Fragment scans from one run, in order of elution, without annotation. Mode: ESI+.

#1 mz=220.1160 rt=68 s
84.9569:82 86.0564:48 86.0943:223 87.0518:52 87.0793:50 90.0537:441 98.0244:102 100.0629:84 103.0750:48 110.0309:68 113.0637:58 119.0452:50 124.0739:66 128.9389:68 128.9974:54 132.0998:441 133.1036:126 147.0104:58 149.0431:68 157.0961:62 161.0964:50 172.9903:94 173.1249:289 174.1406:56 176.0763:50 184.0969:58 190.9999:148 191.9655:52 192.0066:50 196.9861:64 201.1221:92 202.0130:58 202.0994:144 203.1072:54 209.0036:100 220.1165:999

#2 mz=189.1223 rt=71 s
84.0815:25 86.0943:327 87.0979:24 97.0983:20 118.0783:23 132.1001:999 133.1020:41 139.0450:24 140.0628:41 143.1156:799 146.0562:31 159.0428:20 171.1162:51 173.1008:37 178.0553:28 189.1211:633

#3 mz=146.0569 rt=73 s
84.0776:35 85.0860:56 93.0192:62 100.1123:69 111.0420:44 117.0552:40 119.0459:54 123.0009:39 127.0734:60 128.0466:106 129.1363:79 143.9752:58 146.0576:999

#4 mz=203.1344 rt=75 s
84.9602:78 86.0960:167 102.9674:63 112.0348:65 132.1012:529 133.0972:68 141.0983:52 142.9314:76 153.0458:73 156.0870:91 157.0139:68 157.1324:261 177.0609:52 181.0488:94 184.1212:50 185.1310:60 193.0417:76 203.1357:999

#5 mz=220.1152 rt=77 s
75.0631:45 84.9610:40 86.0933:30 90.0533:133 91.0606:16 95.0480:15 98.0227:47 100.0738:14 101.0404:15 103.0726:16 114.0878:17 116.0314:77 117.0318:26 118.0822:21 124.0736:43 127.0336:13 132.0999:16 136.0781:17 142.0894:22 143.0711:14 143.0885:21 150.0666:18 158.0938:32 162.0591:17 165.0508:17 176.1077:41 184.0971:173 185.1046:13 191.0045:23 191.9986:16 202.1059:212 205.0498:16 209.0048:17 216.9871:28 220.1151:999

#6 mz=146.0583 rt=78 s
112.1129:76 121.9969:61 128.0453:380 146.0598:999

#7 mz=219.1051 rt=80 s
90.0527:999 95.0502:169 99.0101:100 100.0717:181 103.0705:137 115.0514:106 116.0319:131 124.0782:206 130.0452:137 132.0907:175 141.0540:100 142.0872:187 148.0511:125 163.9725:175 165.0535:150 170.1145:137 174.1040:162 175.1206:106 182.0755:137 184.0935:287 186.9290:187 190.9941:218 193.0376:175 194.9456:256 202.1033:606 203.1081:349 217.0753:119 217.1013:443

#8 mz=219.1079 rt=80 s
84.9589:117 90.0536:588 103.0737:100 111.0424:128 116.0318:183 124.0731:100 131.0720:239 137.0588:122 140.1199:200 143.0860:94 148.0635:161 154.9395:150 155.0821:150 163.0188:122 171.0940:122 183.1006:133 184.0946:283 191.0554:128 194.1042:155 202.1032:255 203.0940:228 209.0103:155 217.1020:999 219.1043:755

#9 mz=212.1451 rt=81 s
89.0571:154 98.0187:22 107.0722:37 113.9431:24 116.0692:23 123.0512:23 133.0840:145 134.0909:42 143.1029:22 151.0972:67 177.1120:41 180.1192:32 193.0357:21 195.1216:999 196.1228:105

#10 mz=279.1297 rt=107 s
91.0537:32 114.0622:25 116.0673:443 119.0491:110 120.0740:67 121.0591:33 123.0771:25 124.0357:22 136.0746:999 137.0767:30 142.0527:28 147.0826:26 154.0217:36 181.1168:47 186.9095:21 187.0775:22 200.0662:23 204.1203:47 208.9907:112 213.9030:22 215.0830:25 219.0706:35 221.0865:27 233.1238:41 234.1071:22 246.0723:36 251.0757:36 255.0727:27 257.1385:35 260.1877:26 262.0974:40 277.0819:28 277.1935:22 279.1329:604

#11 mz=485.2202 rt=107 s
116.0693:91 138.0520:208 146.0588:158 157.0492:67 170.0809:91 182.0549:88 187.1866:62 188.0697:67 205.0918:97 206.0967:161 235.0161:59 243.1414:59 257.0547:73 267.9885:56 284.9727:105 291.1472:64 300.0057:56 313.0532:56 319.1042:85 321.1113:105 325.0668:67 332.0999:56 354.1898:67 371.0899:73 373.0923:79 374.0350:70 401.1297:91 425.2706:164 436.8040:67 464.2264:67 465.1557:67 466.1463:82 468.2151:76 482.2045:64 483.2282:179 485.2191:999

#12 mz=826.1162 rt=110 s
118.0648:45 145.0815:31 159.0891:28 188.0688:82 189.0483:31 189.0713:28 197.1432:46 204.1405:31 205.0696:34 205.0961:353 206.0943:35 237.1188:27 244.9202:29 319.1139:28 351.9650:48 382.9612:31 393.9857:29 405.1015:27 415.9850:33 435.9887:42 441.0515:29 455.9508:36 455.9809:68 459.0919:29 494.0044:27 540.0063:187 541.9998:27 548.2269:35 551.1840:41 558.0133:80 602.0105:38 622.0284:999 622.9139:35 623.0338:111 624.0204:41 627.0066:34

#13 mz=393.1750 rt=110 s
127.0356:89 130.0823:42 132.0343:38 136.0359:45 137.0561:47 138.0463:51 150.0501:44 151.0367:45 152.0322:71 152.0680:49 168.0604:99 179.0262:37 183.0528:42 196.0431:44 196.0596:56 216.9942:37 227.2009:54 232.1169:40 240.0604:51 244.0835:40 256.0868:37 259.1145:65 269.1587:37 279.1170:40 298.1115:61 299.0802:35 300.1414:56 316.1005:117 325.1430:37 339.1543:66 358.1112:200 373.1553:49 376.1023:49 389.2387:37 390.9601:37 393.1706:999

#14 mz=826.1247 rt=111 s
146.0591:31 170.0661:35 187.0577:20 188.0401:34 188.0698:218 189.0745:38 203.1415:28 205.0964:293 206.1026:54 244.0048:20 250.9077:29 301.0930:33 311.9414:20 314.1912:23 316.0828:24 329.9483:23 331.9561:33 375.0388:21 384.9482:25 393.9656:23 398.1268:30 413.9770:37 415.9724:35 478.0164:30 502.2012:23 515.9774:22 538.0938:23 558.0312:29 596.1579:29 622.0274:999 623.0304:215 624.0544:25 644.0052:21 651.2343:28 760.1117:25 800.1230:33

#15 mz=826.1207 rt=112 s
130.0664:32 146.0555:25 186.9608:21 188.0678:128 205.0959:119 207.9884:21 211.9557:22 290.9349:28 415.9693:39 422.1220:21 455.9954:33 540.0073:36 558.0314:33 621.8970:26 622.0285:999 623.0283:110 644.0049:23

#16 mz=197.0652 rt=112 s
86.0969:24 120.0757:49 130.1059:25 136.9390:19 140.0450:303 147.1149:45 152.0002:36 161.0582:40 179.1408:25 180.1063:34 182.0434:29 190.9575:36 197.0660:999

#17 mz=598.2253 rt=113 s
134.0578:90 144.0576:86 152.0682:107 160.0715:76 160.0958:90 169.0941:73 178.0502:76 183.0444:66 188.0690:999 197.0438:97 205.0944:792 206.1097:114 218.9963:66 232.7341:124 239.0527:97 256.0780:173 257.0825:76 258.9872:76 268.1248:69 274.0903:104 314.9973:73 316.1043:131 358.1106:315 359.2032:73 369.1753:73 372.1143:107 376.1172:332 394.1360:453 395.1403:73 409.1245:76 418.1358:121 438.0871:83 449.2312:114 462.1803:80 485.2216:80 596.1723:111

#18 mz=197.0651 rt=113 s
105.0600:29 120.0784:31 140.0451:201 141.0476:33 147.1107:47 171.9865:43 182.0354:32 197.0654:999

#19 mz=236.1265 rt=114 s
86.0577:34 107.0483:33 116.0653:24 118.0644:35 119.0711:178 120.0789:93 121.0834:26 131.0464:32 143.0873:28 149.0553:27 157.0850:27 166.0844:148 171.0951:22 172.1115:30 190.1208:999 191.1264:182 193.0970:21 236.1255:949

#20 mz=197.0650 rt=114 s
120.0762:23 129.0991:30 138.0270:23 140.0442:399 154.0782:18 166.0190:29 182.0449:79 197.0648:999

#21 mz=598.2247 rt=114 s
135.0430:98 146.0577:194 155.0749:86 161.0198:75 170.0559:95 175.1172:128 179.0324:179 186.2322:86 188.0422:75 188.0692:999 189.0706:236 199.0392:83 205.0979:910 206.1003:86 206.2186:113 211.0586:72 238.0578:110 253.0463:95 256.0768:158 268.0300:72 331.0904:83 333.0682:72 335.0742:75 358.1110:432 359.1212:113 367.1291:89 376.1243:352 377.1268:69 394.1366:528 395.1396:81 402.1696:128 410.9912:104 433.1122:116 436.2279:83 442.1671:75 553.0803:86

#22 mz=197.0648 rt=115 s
120.0697:27 124.1122:30 131.0477:24 132.0438:20 136.0694:25 137.0135:29 140.0429:398 144.1058:24 151.0900:22 153.9545:21 154.0833:23 161.1383:42 166.0956:18 178.9679:24 179.1075:20 182.0399:27 197.0648:999

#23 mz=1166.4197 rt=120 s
126.0543:211 138.0525:402 144.0634:117 182.0475:111 186.0759:575 196.0633:150 204.0834:899 205.0904:147 210.0641:83 238.0692:130 280.0733:117 288.1967:86 358.1178:94 366.1426:178 367.1374:78 395.1637:86 400.1260:999 403.1551:94 418.1354:178 418.1630:92 436.1414:92 445.0878:89 471.1001:97 552.1774:92 569.2115:105 681.5840:78 760.2031:78 783.2738:247 851.7037:78 945.3168:92 963.3528:103 986.2844:83 986.3425:358 987.3408:92 988.3727:108 1166.4180:136

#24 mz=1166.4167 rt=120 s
138.0531:123 144.0648:181 179.0313:100 180.0331:62 186.0730:442 204.0848:999 204.1279:56 205.0857:72 238.0739:153 280.0796:96 292.0752:56 304.1982:74 340.1022:64 341.1830:76 343.2354:56 351.0566:56 366.1360:139 382.1150:90 400.0825:147 400.1195:456 401.1273:84 417.1008:58 418.1303:183 419.1350:60 438.1460:64 569.1842:56 698.1579:70 725.0920:70 783.2605:183 783.3134:58 907.6500:56 986.3392:635 987.3560:135 988.1658:62 1042.2830:68 1166.4204:199

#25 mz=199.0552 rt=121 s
86.0947:80 109.0252:66 117.0694:117 124.9660:60 125.0030:97 152.1049:83 153.0615:91 156.0771:77 165.0546:128 177.1151:77 179.0873:63 179.1318:74 181.0456:49 183.1493:68 199.0556:999

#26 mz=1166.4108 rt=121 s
110.0578:70 138.0564:125 144.0642:142 178.0463:121 186.0740:413 194.0750:84 196.0585:92 204.0853:999 205.0880:195 238.0690:265 239.0678:68 240.0976:63 250.0664:70 294.1790:68 315.1007:75 340.1018:159 366.1357:389 400.1240:847 418.0914:63 419.1399:70 437.1299:77 504.0645:75 618.2147:80 746.0945:70 783.2699:232 784.2493:89 811.1563:89 926.1785:68 986.3452:379 987.3516:437 988.3699:140 1016.3806:111 1116.3676:75 1148.4434:72 1151.2542:70 1166.4188:169

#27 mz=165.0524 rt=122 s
109.0632:63 120.0760:115 124.0856:69 124.9509:63 129.1026:78 137.0584:268 138.0562:119 165.0527:999

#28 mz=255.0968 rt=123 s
89.0583:315 120.0832:24 133.0842:261 134.0883:47 151.0913:28 164.0671:64 177.1115:91 191.0818:39 192.0820:21 195.1214:53 209.0917:28 239.1473:999 253.1239:22 255.0973:48

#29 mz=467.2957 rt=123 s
86.0951:92 116.0675:161 127.0591:27 134.9753:21 229.1526:999 230.1562:100 231.1656:195 291.0741:20 293.1142:32 349.1029:35 364.6682:25 444.2869:20 465.1232:21 465.1914:27

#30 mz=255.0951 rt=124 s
89.0580:323 133.0845:263 151.0951:22 164.0685:34 177.1109:57 191.0812:25 195.1173:21 239.1475:999 240.1512:52 255.0957:41

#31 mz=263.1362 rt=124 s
84.0778:28 86.0961:79 132.1012:21 144.0778:22 150.0606:24 159.0892:49 245.0951:60 261.1294:999 263.1348:340

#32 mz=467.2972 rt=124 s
86.0960:45 116.0695:118 229.1527:999 230.1542:93 231.1668:105

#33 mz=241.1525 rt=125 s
89.0581:999 90.0616:618 91.0673:35 109.0609:23 112.0860:28 120.0828:30 121.0743:28 133.0839:572 134.0885:434 135.0908:69 136.0747:21 136.0858:29 152.0989:67 153.0762:25 153.0959:24 154.0363:36 170.0843:25 177.0674:36 177.1103:117 178.1179:77 179.0884:33 179.1171:33 181.1315:23 186.9174:28 190.1053:34 193.2363:21 195.1171:46 195.1456:37 196.1219:45 200.0795:26 204.1307:23 223.0907:23 239.1487:174 241.1538:315

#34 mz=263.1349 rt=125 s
86.0946:39 159.0923:25 245.0920:30 261.1297:999 263.1328:250

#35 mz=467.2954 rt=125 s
86.0951:55 116.0694:168 229.1532:999 230.1554:128 231.1676:63

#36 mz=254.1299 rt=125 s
87.0427:54 89.0585:413 103.0375:166 121.0837:42 131.0688:68 133.0843:358 147.0631:44 151.0948:31 164.0691:24 177.1098:69 195.1199:38 207.1214:154 235.1156:24 239.1474:999

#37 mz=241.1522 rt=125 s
75.0691:28 81.0145:52 81.0715:23 87.0419:53 89.0581:999 90.0614:414 91.0668:22 116.0717:33 129.0438:20 133.0845:516 134.0878:463 135.0900:58 142.9474:33 147.0725:24 151.0938:87 152.0659:27 152.0982:101 157.0013:32 169.0803:20 177.1134:60 178.1123:128 184.1718:22 185.0711:29 189.0698:34 194.0765:25 196.1239:125 209.1147:39 218.1225:34 222.0357:31 222.1409:48 223.1433:45 225.0157:32 225.1148:26 239.1478:194 241.1527:156

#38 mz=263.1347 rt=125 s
86.0950:41 159.0874:35 245.0938:20 261.1284:999 263.1350:372

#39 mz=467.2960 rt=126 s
86.0943:29 116.0682:136 229.1532:999 230.1572:128 231.1685:59

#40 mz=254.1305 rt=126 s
87.0427:81 89.0582:434 103.0374:246 119.0684:29 121.0848:114 131.0685:71 133.0836:451 147.0636:51 151.0943:41 177.1114:95 195.1207:49 207.1200:143 235.1164:50 239.1472:999 254.1301:29

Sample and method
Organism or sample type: Homo sapiens
Mass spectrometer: maXis
Study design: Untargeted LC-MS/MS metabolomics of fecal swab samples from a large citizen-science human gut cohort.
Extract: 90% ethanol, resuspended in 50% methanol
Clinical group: unhealthy (not otherwise specified)
Material: feces
Study: AmericanGut3K dataset
Keywords: Fecal
